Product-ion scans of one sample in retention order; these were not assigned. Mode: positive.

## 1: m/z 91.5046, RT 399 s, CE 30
81.763, 60%; 79.674, 64%;
74.899, 63%; 56.244, 63%;
50.781, 58%; 45.053, 76%;
44.049, 100%

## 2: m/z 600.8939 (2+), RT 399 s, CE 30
1051.676, 9%; 1007.644, 10%;
963.619, 10%; 919.604, 7%;
917.493, 16%; 874.469, 24%;
873.466, 79%; 785.409, 6%;
741.386, 6%; 586.421, 11%;
585.417, 20%; 545.492, 9%;
527.485, 5%; 476.387, 10%;
334.143, 8%; 322.143, 5%;
321.135, 10%; 312.297, 16%;
311.294, 100%; 266.153, 9%;
265.252, 6%; 263.237, 10%;
163.148, 6%; 161.133, 5%;
149.133, 8%; 137.132, 7%;
135.117, 13%; 133.086, 17%

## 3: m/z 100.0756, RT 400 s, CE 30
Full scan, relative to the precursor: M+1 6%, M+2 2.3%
100.076, 100%; 59.060, 4%

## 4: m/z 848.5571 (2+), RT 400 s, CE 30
668.647, 6%; 310.282, 18%;
309.279, 100%; 305.247, 3%;
283.175, 3%; 239.149, 3%;
186.058, 5%; 184.073, 3%;
177.112, 12%; 175.096, 2%;
155.070, 3%

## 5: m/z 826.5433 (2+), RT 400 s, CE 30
310.282, 13%; 309.279, 100%;
307.258, 4%; 306.251, 5%;
305.247, 4%; 283.176, 3%;
264.270, 2%; 262.253, 6%;
239.150, 3%; 221.138, 2%;
195.122, 2%; 184.073, 9%;
177.112, 11%; 175.096, 2%;
155.070, 4%

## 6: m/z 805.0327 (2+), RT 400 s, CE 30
331.174, 2%; 310.282, 19%;
309.278, 100%; 305.247, 5%;
283.176, 3%; 243.123, 2%;
239.148, 3%; 199.096, 2%;
195.122, 2%; 184.073, 6%;
177.112, 11%; 175.097, 3%;
155.070, 3%

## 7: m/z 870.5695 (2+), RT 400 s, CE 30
311.293, 2%; 310.282, 14%;
309.278, 100%; 307.259, 3%;
306.251, 4%; 305.247, 6%;
283.174, 3%; 221.139, 2%;
177.112, 12%; 175.096, 3%;
155.070, 3%

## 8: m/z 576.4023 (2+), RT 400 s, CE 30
558.457, 2%; 366.267, 2%;
352.252, 6%; 348.255, 2%;
334.241, 6%; 312.297, 15%;
311.294, 100%; 292.300, 2%;
265.045, 3%; 264.269, 5%;
199.096, 2%; 177.112, 6%;
155.070, 4%; 133.086, 21%;
131.070, 3%; 123.117, 3%

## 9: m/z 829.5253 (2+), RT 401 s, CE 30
1508.940, 1%; 1507.943, 2%;
1464.895, 2%; 1463.917, 3%;
1420.895, 1%; 1419.873, 2%;
1377.796, 1%; 1376.789, 4%;
1375.791, 5%; 1333.753, 3%;
1332.747, 9%; 1331.743, 15%;
1287.769, 1%; 829.531, 100%;
657.470, 1%; 569.409, 1%;
569.314, 2%; 525.288, 3%;
481.262, 3%; 437.236, 3%;
393.210, 2%; 349.182, 2%;
310.282, 6%; 309.279, 29%;
305.158, 2%; 261.130, 1%;
184.073, 1%; 166.098, 2%

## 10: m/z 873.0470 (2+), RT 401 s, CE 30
1596.992, 6%; 1595.998, 6%;
1552.953, 5%; 1551.962, 7%;
1508.936, 7%; 1507.945, 8%;
1464.847, 12%; 1463.851, 16%;
1421.789, 12%; 1420.797, 33%;
1419.801, 47%; 1331.748, 5%;
1243.682, 5%; 874.560, 45%;
745.515, 5%; 701.496, 5%;
693.660, 9%; 692.656, 9%;
575.504, 7%; 569.315, 8%;
525.289, 11%; 481.262, 12%;
437.236, 10%; 393.210, 8%;
349.183, 6%; 310.279, 17%;
309.279, 100%; 305.157, 7%

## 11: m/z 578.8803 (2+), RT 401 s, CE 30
1140.732, 4%; 1139.727, 7%;
1008.644, 4%; 1007.649, 8%;
964.628, 5%; 963.623, 10%;
920.601, 4%; 919.596, 9%;
875.572, 6%; 874.469, 8%;
873.464, 23%; 831.538, 3%;
830.442, 26%; 829.440, 85%;
741.390, 4%; 697.360, 4%;
653.329, 3%; 435.220, 3%;
313.272, 10%; 312.298, 17%;
311.294, 100%; 309.279, 5%;
307.263, 3%; 265.045, 3%;
195.065, 4%; 177.055, 7%;
133.086, 7%; 123.117, 3%

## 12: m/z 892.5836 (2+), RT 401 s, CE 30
892.588, 17%; 809.484, 3%;
327.200, 2%; 310.282, 21%;
309.279, 100%; 239.147, 2%;
231.122, 2%; 230.140, 3%;
177.112, 12%; 175.096, 2%;
155.070, 2%

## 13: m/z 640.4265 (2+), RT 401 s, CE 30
622.612, 38%; 621.601, 8%;
604.601, 6%; 337.276, 3%;
333.280, 4%; 318.301, 3%;
309.279, 8%; 308.267, 15%;
307.263, 100%; 300.290, 11%;
289.253, 5%; 283.264, 6%;
282.278, 12%; 264.269, 10%;
245.227, 4%; 226.943, 3%;
177.112, 14%; 175.096, 6%;
173.081, 4%; 163.149, 4%;
155.070, 10%; 151.148, 3%;
149.133, 5%; 147.117, 4%;
137.133, 5%; 137.060, 6%;
135.117, 5%; 133.086, 61%

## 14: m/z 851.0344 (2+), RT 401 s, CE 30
1684.058, 4%; 1552.958, 4%;
1551.967, 7%; 1508.922, 5%;
1507.928, 9%; 1464.906, 5%;
1463.903, 9%; 1420.811, 11%;
1419.819, 20%; 1376.768, 26%;
1375.771, 54%; 1331.794, 5%;
745.507, 4%; 701.484, 5%;
657.469, 5%; 613.322, 4%;
569.315, 8%; 525.289, 9%;
481.262, 12%; 437.236, 8%;
393.209, 6%; 349.184, 6%;
310.282, 15%; 309.279, 100%;
305.249, 4%; 305.158, 4%;
184.074, 8%; 177.111, 5%

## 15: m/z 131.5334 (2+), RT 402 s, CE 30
138.980, 3%; 133.975, 2%;
131.533, 12%; 115.964, 3%;
112.018, 13%; 111.522, 9%;
111.020, 100%; 100.510, 7%;
100.014, 3%; 99.512, 50%;
91.505, 10%; 91.009, 5%;
90.507, 74%; 88.004, 11%;
86.096, 38%; 78.999, 11%;
69.994, 3%

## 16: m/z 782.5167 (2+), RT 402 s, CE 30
375.202, 2%; 331.174, 3%;
327.201, 2%; 310.282, 13%;
309.279, 100%; 307.260, 4%;
306.250, 6%; 305.247, 6%;
287.149, 3%; 283.176, 3%;
264.268, 6%; 243.122, 2%;
239.149, 3%; 226.931, 2%;
199.096, 2%; 195.123, 3%;
184.073, 7%; 177.112, 12%;
175.096, 3%; 155.070, 3%

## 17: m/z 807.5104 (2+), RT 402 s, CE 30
1596.993, 5%; 1595.958, 5%;
1464.914, 6%; 1463.901, 6%;
1420.869, 6%; 1419.876, 10%;
1376.858, 6%; 1375.854, 8%;
1332.758, 17%; 1331.755, 24%;
1289.726, 11%; 1288.720, 34%;
1287.715, 58%; 1199.669, 5%;
1111.606, 4%; 569.309, 6%;
525.289, 9%; 481.264, 12%;
437.236, 9%; 393.209, 10%;
349.182, 5%; 310.282, 18%;
309.279, 100%; 305.246, 6%;
305.158, 5%; 261.131, 6%;
184.073, 6%; 177.112, 5%

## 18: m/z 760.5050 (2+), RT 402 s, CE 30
339.290, 2%; 331.174, 2%;
314.278, 2%; 313.274, 6%;
310.283, 14%; 309.279, 100%;
305.247, 3%; 287.149, 2%;
283.174, 3%; 243.122, 2%;
239.149, 3%; 199.096, 2%;
195.123, 2%; 184.073, 72%;
177.112, 11%; 175.096, 3%;
155.070, 3%

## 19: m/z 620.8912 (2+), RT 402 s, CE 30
1223.737, 6%; 1091.672, 11%;
1048.654, 7%; 1047.646, 12%;
1004.622, 7%; 1003.620, 14%;
962.521, 10%; 961.518, 26%;
959.586, 10%; 919.536, 6%;
918.497, 29%; 917.491, 100%;
915.560, 7%; 829.428, 7%;
785.398, 9%; 741.377, 6%;
697.357, 5%; 602.438, 19%;
312.298, 6%; 311.294, 37%;
309.279, 7%; 308.267, 8%;
307.263, 43%; 282.279, 6%;
264.269, 21%; 252.270, 5%;
177.112, 6%; 133.086, 23%

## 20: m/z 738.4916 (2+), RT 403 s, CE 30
566.548, 2%; 551.326, 2%;
457.232, 5%; 433.232, 27%;
331.175, 2%; 323.295, 2%;
313.274, 4%; 310.282, 14%;
309.279, 100%; 307.260, 6%;
306.250, 10%; 305.248, 9%;
287.149, 4%; 283.175, 3%;
265.253, 2%; 243.123, 3%;
239.147, 4%; 199.096, 2%;
195.122, 3%; 177.112, 12%;
175.096, 3%; 155.070, 3%

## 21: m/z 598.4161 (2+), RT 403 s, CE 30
1179.708, 5%; 1047.643, 6%;
1003.617, 6%; 959.590, 6%;
917.491, 16%; 915.566, 4%;
874.468, 6%; 873.466, 50%;
871.541, 3%; 785.419, 2%;
741.381, 4%; 697.354, 4%;
653.332, 2%; 565.280, 2%;
312.297, 16%; 311.294, 100%;
309.279, 4%; 308.267, 3%;
307.263, 18%; 255.232, 2%;
221.138, 3%; 177.112, 8%;
155.070, 6%; 137.133, 2%;
133.086, 36%; 131.070, 3%

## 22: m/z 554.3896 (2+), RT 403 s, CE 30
829.443, 2%; 785.412, 3%;
312.298, 15%; 311.294, 100%;
255.232, 2%; 177.112, 7%;
155.070, 5%; 133.086, 26%;
131.070, 3%

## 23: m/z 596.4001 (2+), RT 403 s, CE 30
578.586, 7%; 351.287, 4%;
313.275, 7%; 309.278, 6%;
308.267, 14%; 307.263, 100%;
289.253, 5%; 263.237, 4%;
245.227, 3%; 221.138, 3%;
204.102, 12%; 199.097, 3%;
177.112, 16%; 175.096, 5%;
173.081, 5%; 167.143, 5%;
161.132, 3%; 155.070, 13%;
151.148, 3%; 149.133, 3%;
147.117, 3%; 144.079, 4%;
137.132, 6%; 137.060, 3%;
135.116, 5%; 133.086, 60%;
131.070, 7%; 129.055, 4%

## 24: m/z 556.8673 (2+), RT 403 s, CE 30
1096.704, 5%; 1095.705, 11%;
1007.654, 2%; 964.613, 4%;
963.620, 8%; 920.604, 5%;
919.594, 13%; 876.573, 5%;
875.568, 11%; 831.543, 5%;
830.441, 9%; 829.440, 28%;
786.417, 24%; 785.413, 91%;
697.363, 5%; 657.453, 2%;
653.338, 5%; 615.444, 2%;
613.427, 3%; 609.310, 4%;
435.218, 3%; 391.196, 2%;
312.298, 17%; 311.294, 100%;
177.112, 4%; 133.086, 15%

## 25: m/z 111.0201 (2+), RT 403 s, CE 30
156.990, 2%; 138.980, 8%;
133.975, 6%; 131.533, 5%;
115.964, 11%; 111.020, 66%;
100.510, 5%; 100.014, 4%;
99.512, 58%; 98.000, 3%;
91.505, 8%; 91.009, 5%;
90.507, 100%; 90.009, 2%;
88.004, 24%; 83.997, 13%;
79.997, 3%; 78.999, 42%;
69.994, 7%

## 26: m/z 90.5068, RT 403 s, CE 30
45.053, 4%; 44.049, 100%

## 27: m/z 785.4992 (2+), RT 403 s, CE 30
1552.945, 2%; 1551.957, 2%;
1420.897, 1%; 1419.871, 2%;
1376.860, 2%; 1375.854, 2%;
1332.851, 1%; 1331.830, 2%;
1289.741, 2%; 1288.729, 4%;
1287.725, 7%; 1245.685, 2%;
1244.692, 10%; 1243.690, 16%;
785.507, 100%; 569.316, 1%;
525.291, 3%; 481.262, 3%;
437.235, 4%; 393.211, 2%;
349.183, 2%; 339.289, 2%;
310.282, 6%; 309.278, 26%;
305.155, 2%; 264.269, 2%;
261.132, 1%; 184.073, 5%

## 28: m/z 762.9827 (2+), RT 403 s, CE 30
1508.946, 6%; 1507.949, 9%;
1376.889, 5%; 1375.846, 6%;
1332.822, 6%; 1331.837, 9%;
1287.803, 9%; 1244.692, 15%;
1243.695, 29%; 1200.665, 28%;
1199.663, 70%; 1111.622, 5%;
663.453, 5%; 608.399, 6%;
607.392, 20%; 552.330, 7%;
551.329, 26%; 525.290, 8%;
495.266, 17%; 481.263, 10%;
437.234, 12%; 393.209, 9%;
349.181, 7%; 310.282, 18%;
309.279, 100%; 305.247, 7%;
305.159, 6%; 184.073, 70%

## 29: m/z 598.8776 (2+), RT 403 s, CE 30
1179.719, 9%; 1047.649, 9%;
1003.620, 15%; 960.579, 6%;
959.589, 14%; 918.494, 12%;
917.491, 37%; 915.561, 11%;
874.470, 31%; 873.466, 100%;
785.408, 6%; 741.375, 6%;
697.355, 6%; 543.479, 10%;
312.297, 17%; 311.294, 74%;
308.266, 7%; 307.263, 41%;
263.237, 16%; 177.112, 8%;
163.148, 6%; 161.133, 7%;
149.133, 8%; 147.117, 7%;
137.132, 9%; 135.117, 8%;
133.101, 7%; 133.086, 37%

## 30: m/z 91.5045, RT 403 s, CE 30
71.080, 53%; 63.135, 55%;
62.374, 55%; 45.053, 100%

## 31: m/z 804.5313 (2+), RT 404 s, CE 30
804.522, 31%; 327.200, 2%;
310.282, 13%; 309.279, 100%;
283.175, 2%; 239.149, 3%;
195.123, 3%; 184.073, 4%;
177.112, 11%; 175.096, 3%;
155.070, 3%

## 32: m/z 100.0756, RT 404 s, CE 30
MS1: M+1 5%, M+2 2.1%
100.076, 100%; 59.060, 4%

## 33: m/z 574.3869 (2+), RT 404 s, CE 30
309.277, 7%; 308.267, 22%;
307.263, 100%; 292.298, 5%;
289.253, 5%; 264.268, 4%;
263.237, 8%; 245.226, 6%;
226.934, 4%; 177.112, 18%;
175.149, 4%; 175.096, 5%;
173.081, 4%; 167.143, 4%;
163.148, 4%; 161.133, 4%;
155.070, 13%; 151.148, 5%;
149.133, 6%; 147.118, 5%;
137.132, 7%; 135.117, 6%;
133.086, 68%; 131.070, 7%;
129.055, 4%; 125.060, 4%;
123.117, 15%; 121.101, 7%

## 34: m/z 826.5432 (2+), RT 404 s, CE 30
310.282, 14%; 309.279, 100%;
307.256, 3%; 306.250, 5%;
305.247, 6%; 283.175, 2%;
264.267, 2%; 262.253, 3%;
243.122, 2%; 239.148, 2%;
184.073, 7%; 177.112, 12%;
175.097, 2%; 155.070, 3%

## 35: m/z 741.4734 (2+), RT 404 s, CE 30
1464.907, 2%; 1463.897, 2%;
1332.843, 1%; 1331.816, 1%;
1288.809, 1%; 1287.798, 2%;
1244.795, 1%; 1243.775, 2%;
1201.671, 1%; 1200.664, 4%;
1199.669, 7%; 1157.634, 2%;
1156.636, 8%; 1155.636, 15%;
1067.595, 1%; 979.542, 1%;
785.424, 1%; 741.482, 100%;
525.289, 1%; 481.262, 2%;
437.234, 3%; 393.211, 2%;
349.184, 1%; 310.283, 5%;
309.278, 22%; 306.279, 2%;
305.159, 1%; 261.133, 1%

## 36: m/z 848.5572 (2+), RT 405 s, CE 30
848.546, 21%; 668.647, 7%;
667.642, 15%; 666.642, 3%;
649.636, 2%; 310.280, 13%;
309.279, 100%; 283.283, 2%;
282.279, 4%; 239.149, 3%;
186.058, 5%; 184.074, 3%;
177.112, 10%; 155.070, 3%

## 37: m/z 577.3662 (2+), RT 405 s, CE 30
1136.697, 7%; 1135.695, 12%;
1004.624, 6%; 1003.615, 11%;
960.594, 9%; 959.593, 12%;
916.568, 7%; 915.570, 12%;
874.466, 20%; 873.466, 46%;
871.536, 7%; 831.443, 11%;
830.443, 40%; 829.439, 100%;
741.379, 6%; 697.353, 8%;
653.325, 6%; 609.309, 5%;
312.297, 34%; 311.294, 63%;
308.267, 8%; 307.263, 43%;
265.045, 14%; 264.270, 7%;
177.111, 6%; 133.086, 25%;
123.117, 12%; 121.101, 6%

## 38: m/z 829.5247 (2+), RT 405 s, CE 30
1508.922, 5%; 1507.942, 5%;
1464.906, 6%; 1463.911, 6%;
1420.882, 5%; 1419.885, 7%;
1377.803, 4%; 1376.784, 13%;
1375.782, 19%; 1333.749, 11%;
1332.745, 33%; 1331.743, 55%;
1199.662, 4%; 789.532, 5%;
745.509, 6%; 701.486, 4%;
569.313, 7%; 525.288, 9%;
481.263, 10%; 437.235, 9%;
393.209, 7%; 349.184, 6%;
310.282, 20%; 309.279, 100%;
305.158, 5%; 261.131, 4%;
184.073, 6%; 166.098, 6%

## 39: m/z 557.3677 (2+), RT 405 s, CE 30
1096.705, 7%; 1095.703, 10%;
1092.667, 7%; 1091.672, 17%;
1007.641, 2%; 964.625, 5%;
963.623, 8%; 920.603, 5%;
919.593, 11%; 876.582, 4%;
875.571, 9%; 831.537, 4%;
830.439, 7%; 829.439, 28%;
787.396, 6%; 786.417, 31%;
785.414, 87%; 701.477, 2%;
697.363, 5%; 653.340, 5%;
609.304, 3%; 435.216, 3%;
393.209, 2%; 391.192, 3%;
312.298, 20%; 311.295, 100%;
307.261, 3%; 133.086, 9%

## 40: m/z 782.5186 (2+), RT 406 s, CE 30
331.175, 2%; 310.282, 14%;
309.279, 100%; 307.258, 4%;
306.250, 5%; 305.247, 5%;
287.149, 2%; 264.268, 4%;
243.123, 3%; 239.149, 3%;
195.123, 2%; 184.073, 5%;
177.112, 9%; 175.096, 3%;
155.070, 3%

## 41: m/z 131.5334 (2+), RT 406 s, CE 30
138.980, 3%; 133.975, 2%;
131.533, 13%; 115.964, 2%;
112.018, 13%; 111.522, 9%;
111.020, 100%; 100.510, 7%;
100.014, 4%; 99.512, 51%;
91.505, 8%; 91.009, 4%;
90.507, 61%; 89.002, 2%;
88.004, 12%; 86.096, 38%;
78.999, 9%; 69.994, 2%

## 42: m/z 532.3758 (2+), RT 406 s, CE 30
1047.643, 9%; 915.570, 4%;
871.541, 6%; 827.511, 3%;
785.414, 24%; 742.388, 4%;
741.387, 33%; 312.298, 15%;
311.294, 100%; 307.263, 12%;
177.112, 7%; 175.096, 2%;
155.070, 6%; 133.086, 24%;
131.070, 2%; 123.117, 3%;
111.044, 4%

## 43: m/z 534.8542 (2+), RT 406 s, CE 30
1052.676, 10%; 1051.674, 18%;
1048.653, 4%; 1047.643, 18%;
963.614, 3%; 920.604, 4%;
919.593, 12%; 876.574, 4%;
875.570, 13%; 832.546, 4%;
831.545, 9%; 787.534, 4%;
786.418, 11%; 785.413, 38%;
743.390, 2%; 742.390, 23%;
741.387, 84%; 653.336, 4%;
609.308, 5%; 565.286, 2%;
391.198, 2%; 347.164, 4%;
312.298, 17%; 311.294, 100%;
309.278, 2%; 307.263, 6%;
133.086, 7%

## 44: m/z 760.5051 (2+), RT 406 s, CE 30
331.175, 2%; 327.201, 2%;
313.273, 4%; 310.282, 12%;
309.279, 100%; 283.176, 2%;
265.253, 2%; 243.123, 2%;
239.150, 2%; 199.096, 2%;
184.073, 58%; 177.112, 10%;
175.097, 2%; 155.070, 3%

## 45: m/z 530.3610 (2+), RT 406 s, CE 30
313.275, 5%; 309.278, 5%;
308.267, 15%; 307.263, 100%;
289.253, 4%; 264.269, 4%;
263.237, 5%; 245.226, 7%;
226.931, 4%; 199.096, 4%;
177.112, 15%; 175.097, 4%;
173.081, 5%; 161.133, 6%;
155.070, 16%; 149.133, 4%;
147.117, 4%; 137.132, 7%;
137.060, 3%; 135.117, 5%;
133.086, 73%; 131.070, 8%;
129.055, 5%; 123.117, 14%;
121.101, 9%; 119.086, 5%;
113.060, 4%; 111.044, 14%

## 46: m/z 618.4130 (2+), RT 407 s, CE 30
603.456, 9%; 602.458, 6%;
600.435, 100%; 599.503, 14%;
585.417, 16%; 544.482, 8%;
543.477, 8%; 526.469, 9%;
525.468, 7%; 492.424, 6%;
476.389, 11%; 352.155, 9%;
348.255, 8%; 339.289, 11%;
335.258, 6%; 334.144, 6%;
322.144, 12%; 308.267, 6%;
308.128, 10%; 307.263, 40%;
295.120, 11%; 266.154, 9%;
261.222, 8%; 226.123, 5%;
188.107, 6%; 149.133, 7%;
135.117, 8%; 133.086, 21%

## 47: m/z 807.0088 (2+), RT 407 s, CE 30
1595.996, 7%; 1463.910, 5%;
1420.884, 5%; 1419.885, 9%;
1376.877, 4%; 1375.841, 8%;
1332.762, 13%; 1331.753, 26%;
1288.721, 31%; 1287.717, 65%;
1199.668, 5%; 1155.628, 4%;
1111.607, 5%; 1067.587, 4%;
789.536, 6%; 745.506, 4%;
657.463, 5%; 525.287, 8%;
481.262, 11%; 437.237, 9%;
393.209, 8%; 349.184, 7%;
310.282, 16%; 309.279, 100%;
305.156, 4%; 261.131, 4%;
184.073, 11%; 177.113, 4%

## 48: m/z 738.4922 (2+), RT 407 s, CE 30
457.233, 6%; 433.233, 20%;
426.240, 2%; 375.201, 2%;
313.273, 2%; 310.282, 15%;
309.279, 100%; 307.257, 6%;
306.250, 8%; 305.247, 7%;
287.148, 2%; 283.175, 2%;
265.253, 2%; 239.149, 3%;
199.096, 2%; 195.121, 3%;
177.112, 11%; 175.096, 3%;
155.070, 3%

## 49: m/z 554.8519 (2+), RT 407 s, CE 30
1092.666, 10%; 1091.668, 16%;
960.601, 5%; 959.588, 13%;
916.569, 7%; 915.564, 12%;
872.543, 5%; 871.537, 12%;
831.449, 5%; 830.442, 21%;
829.438, 53%; 827.521, 5%;
787.419, 7%; 786.416, 34%;
785.413, 100%; 697.362, 5%;
653.331, 8%; 609.307, 6%;
313.274, 5%; 312.298, 35%;
311.294, 72%; 308.269, 9%;
307.263, 35%; 177.112, 8%;
134.089, 5%; 133.086, 31%;
123.116, 7%; 121.101, 5%

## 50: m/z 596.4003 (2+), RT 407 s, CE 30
596.397, 3%; 578.586, 5%;
313.274, 5%; 309.279, 2%;
308.267, 14%; 307.263, 100%;
289.252, 3%; 263.238, 3%;
245.227, 3%; 243.123, 2%;
204.102, 10%; 177.112, 12%;
175.097, 3%; 173.081, 3%;
163.149, 2%; 161.133, 2%;
155.070, 11%; 151.147, 2%;
149.132, 3%; 147.117, 2%;
137.133, 3%; 135.116, 4%;
133.086, 49%; 131.070, 5%;
129.055, 4%; 125.060, 2%

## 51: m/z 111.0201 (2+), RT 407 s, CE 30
139.988, 2%; 138.980, 8%;
133.974, 5%; 131.533, 5%;
115.964, 10%; 111.020, 69%;
100.510, 4%; 100.014, 2%;
99.512, 55%; 98.000, 3%;
91.505, 9%; 91.009, 6%;
90.507, 100%; 88.004, 25%;
83.997, 16%; 79.997, 4%;
78.999, 43%; 69.994, 6%

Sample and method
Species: Lacticaseibacillus casei
MS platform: Thermo Orbitrap Exploris 120
Run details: genotype: evolved strain; medium: MRS; method: positive ion mode, reversed phase; time: 2 hours; material: bacterial cells; treatment: hydrogen peroxide oxidative stress; dose: 1.5 mM
Data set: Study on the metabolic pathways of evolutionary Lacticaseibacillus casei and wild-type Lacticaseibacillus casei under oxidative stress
